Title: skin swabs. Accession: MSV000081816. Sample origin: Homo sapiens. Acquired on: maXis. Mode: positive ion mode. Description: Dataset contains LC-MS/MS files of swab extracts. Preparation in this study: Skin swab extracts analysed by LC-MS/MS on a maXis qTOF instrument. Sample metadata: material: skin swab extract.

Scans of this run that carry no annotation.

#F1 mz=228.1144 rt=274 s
112.050;624  175.152;1000  181.118;737  210.151;177

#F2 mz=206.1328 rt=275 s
76.074;43  76.086;209  103.077;236  170.119;368  188.127;1000

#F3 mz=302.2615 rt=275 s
119.087;26  194.888;115  226.137;109  246.218;166  264.233;71  266.246;1000  267.253;219  269.174;39  273.198;90  273.225;122  284.249;71  285.163;68  286.131;71  286.190;80  300.325;92

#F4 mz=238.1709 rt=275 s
160.057;1000  178.075;273  191.921;537  193.112;818

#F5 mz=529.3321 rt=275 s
87.040;298  88.084;239  89.061;525  103.039;257  133.087;986  147.135;277  151.117;257  162.026;218  166.091;180  168.109;268  177.113;459  193.049;1000  199.126;209  206.061;330  209.109;248  238.076;232  239.146;271  249.166;343  265.163;195  295.102;189  307.121;170  307.157;241  309.666;223  349.338;248  397.243;200  415.268;184  422.697;189  429.121;311  435.184;173  473.168;255  513.359;314  514.328;211  517.822;218  526.345;339  527.241;236  527.328;646

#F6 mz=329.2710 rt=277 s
84.081;1000  175.110;686  183.174;461  192.095;667  193.202;637  230.127;618  280.118;176  293.202;627  294.114;451  295.217;755  311.028;843  313.198;510  313.225;657  327.142;392

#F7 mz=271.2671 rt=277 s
110.113;22  183.170;39  240.232;1000  241.235;91  242.237;39  254.248;100

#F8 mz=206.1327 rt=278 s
86.062;158  99.048;175  125.991;316  170.118;595  188.124;1000

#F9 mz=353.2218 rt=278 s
123.081;55  135.114;65  156.076;53  159.122;53  161.135;51  173.133;93  174.137;50  175.152;94  189.164;74  191.140;55  193.121;51  201.163;64  217.157;50  220.138;48  241.192;127  243.208;65  244.217;89  247.158;72  259.202;70  261.211;64  261.874;53  262.222;107  264.160;48  271.207;66  272.210;53  287.200;150  289.216;97  306.226;71  307.229;249  333.209;1000  334.211;207  335.226;568  336.226;113  337.202;86  351.219;53  351.254;48

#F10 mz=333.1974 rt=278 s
91.055;205  121.061;298  137.096;270  138.091;210  151.095;205  153.063;361  173.132;344  179.108;389  180.093;205  185.129;242  197.134;219  199.153;347  209.129;369  213.187;210  215.145;216  216.176;210  223.142;315  229.130;239  229.157;213  243.211;264  251.183;207  254.176;199  259.213;267  260.182;219  263.144;199  263.179;341  271.204;298  272.143;261  272.171;426  278.103;435  287.203;1000  288.203;596  307.222;250  316.198;207  317.164;338  317.211;242

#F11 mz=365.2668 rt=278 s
95.083;278  99.075;194  126.049;481  135.121;247  149.027;225  167.106;159  169.093;69  172.091;241  174.156;209  187.986;53  211.057;200  214.098;244  215.163;197  233.108;112  240.234;356  247.131;191  257.190;237  262.216;159  269.192;191  275.173;184  279.181;150  289.226;181  294.134;172  307.271;1000  317.214;203  319.188;209  321.316;209  327.160;356  333.200;531  336.161;162  345.179;272  349.258;606  349.305;306  360.207;100  363.216;216  363.265;265

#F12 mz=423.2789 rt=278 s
101.058;252  143.106;252  179.102;261  181.084;229  209.144;245  215.107;236  216.119;325  237.064;204  240.108;175  240.235;1000  241.234;338  271.243;226  293.216;99  331.027;188  334.191;156  335.211;188  347.184;226  349.202;261  365.276;388  366.284;118  379.190;185  380.231;264  389.264;76  397.300;236  406.255;178  421.227;236  421.261;328

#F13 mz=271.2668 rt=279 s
216.181;21  240.233;1000  241.236;79  254.195;26  254.251;74  255.249;23

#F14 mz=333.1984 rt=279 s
127.111;194  173.093;406  173.134;1000  179.107;319  189.166;113  190.168;333  197.129;107  201.125;340  205.087;147  209.131;141  213.130;262  213.181;356  241.193;165  253.187;168  259.203;673  263.166;194  269.185;147  271.209;304  275.198;152  287.203;586  289.214;851  297.145;264  297.173;199  297.245;105  299.201;89  303.204;194  304.867;191  305.211;181  313.137;183  313.235;128  315.159;183  315.196;469  316.227;194  317.209;586  329.127;183  331.194;293

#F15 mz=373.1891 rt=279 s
81.033;96  140.111;60  151.074;88  214.108;76  228.116;62  234.060;124  244.211;97  253.197;87  269.261;93  279.233;62  291.194;42  297.241;60  309.176;67  315.341;38  328.211;179  329.190;67  331.257;109  334.195;99  336.244;135  337.127;46  337.177;62  354.261;467  355.260;166  355.296;59  366.868;70  371.240;1000  371.312;54  373.191;863

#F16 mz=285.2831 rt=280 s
240.231;1000  241.235;162

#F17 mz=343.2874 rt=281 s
95.086;91  129.105;54  147.119;71  160.809;37  173.127;63  175.136;32  193.155;38  202.060;69  226.215;57  239.924;44  240.233;1000  241.229;68  263.198;83  283.189;77  284.191;83  300.984;50  301.171;87  302.170;46  304.097;54  319.190;50  324.246;38  325.202;29  341.207;37  341.333;122  343.291;124

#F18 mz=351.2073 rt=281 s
107.083;195  163.150;140  167.105;580  171.117;227  181.082;135  185.083;152  187.143;206  197.968;105  202.046;189  210.142;167  212.030;215  215.142;170  217.119;112  223.156;165  226.168;159  240.180;157  243.210;268  263.202;174  267.168;178  270.195;225  271.202;114  272.229;206  287.198;968  288.203;399  289.177;146  289.227;193  290.856;140  305.226;210  306.212;157  314.189;112  320.198;135  333.203;1000  334.199;170  335.210;103  349.199;193  349.270;221

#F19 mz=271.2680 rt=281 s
95.083;303  97.099;184  125.058;275  173.136;119  197.015;193  211.204;583  212.216;241  225.172;94  240.230;1000  254.212;139  255.140;153  255.177;187  255.258;218  269.208;238  271.271;915

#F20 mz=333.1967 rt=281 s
135.115;151  142.019;204  145.064;130  149.056;170  163.075;181  167.109;172  169.103;247  189.064;274  191.104;160  199.127;106  202.149;147  203.126;119  205.162;249  216.096;181  219.139;143  240.141;164  253.188;106  261.151;115  269.190;262  271.206;230  275.750;113  277.222;304  280.781;138  288.202;338  289.221;379  293.042;140  296.237;111  299.197;187  305.207;213  306.213;132  313.288;160  315.201;357  316.206;160  317.214;1000  331.170;151  331.212;115

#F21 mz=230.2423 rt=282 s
113.964;750  122.053;1000  192.891;565  211.129;728  212.240;717

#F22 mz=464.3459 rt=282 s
118.086;417  129.059;442  133.086;503  146.084;1000  149.022;357  162.109;312  191.105;447  205.123;342  206.219;312  231.135;332  233.161;518  234.075;382  250.165;708  253.181;397  254.123;342  262.148;357  270.221;306  278.157;327  279.067;266  293.159;558  296.171;528  325.120;271  354.192;321  355.673;492  381.243;417  401.253;271  411.101;337  411.131;417  421.183;362  427.278;367  445.273;342  450.335;508  455.813;337  462.275;387  462.311;553  462.373;282

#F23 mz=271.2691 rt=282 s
145.064;178  149.094;246  167.105;188  211.203;155  212.211;236  225.150;314  226.213;181  237.186;172  240.234;440  253.181;285  254.150;379  254.210;1000  254.237;285  255.209;207  257.181;298

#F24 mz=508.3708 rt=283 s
89.059;347  113.093;191  146.079;338  147.097;180  163.115;182  190.109;389  193.083;171  212.132;180  223.231;154  226.111;184  227.259;176  228.122;208  234.129;289  240.095;199  250.151;163  256.000;167  268.225;171  270.239;1000  271.243;190  283.167;156  288.248;285  294.192;419  340.206;175  369.237;180  374.325;400  385.087;206  407.735;161  420.226;167  420.341;167  460.317;161  464.366;272  493.307;246  501.092;161  506.220;182  506.293;246  506.365;156

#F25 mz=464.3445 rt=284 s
89.073;802  99.980;565  120.012;664  131.068;565  146.106;397  179.103;488  193.046;389  196.095;946  201.118;702  205.113;450  217.048;488  228.120;404  231.083;435  244.077;458  251.155;656  269.229;802  270.250;672  281.188;824  296.192;549  301.206;473  338.218;664  369.021;488  394.196;694  404.150;519  407.143;511  411.282;389  426.970;404  427.230;435  427.271;748  429.179;420  444.134;420  444.196;756  444.228;404  448.322;1000  458.247;656  462.292;878

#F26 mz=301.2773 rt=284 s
183.173;28  240.231;1000  241.235;194

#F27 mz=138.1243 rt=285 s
80.946;68  82.061;139  95.084;63  96.081;126  110.098;68  121.101;130  122.102;40  138.127;1000

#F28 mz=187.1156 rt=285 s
128.949;158  147.101;192  158.094;213  163.118;262  173.988;317  187.118;1000

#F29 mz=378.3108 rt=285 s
124.997;393  129.088;372  147.101;364  147.125;425  184.056;300  186.975;190  201.011;320  211.226;206  217.150;138  223.146;255  242.246;834  246.272;259  254.248;267  259.127;340  259.204;296  261.150;142  270.245;146  273.220;158  277.115;364  286.270;490  287.200;291  287.263;210  288.811;81  330.312;198  360.183;372  360.268;202  376.208;279  376.264;275  376.340;1000

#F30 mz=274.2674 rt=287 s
91.055;526  105.053;553  119.083;410  128.077;383  131.086;399  133.101;372  189.165;266  197.160;463  212.235;1000  245.094;319  245.230;261  254.248;255  255.234;388  272.252;596
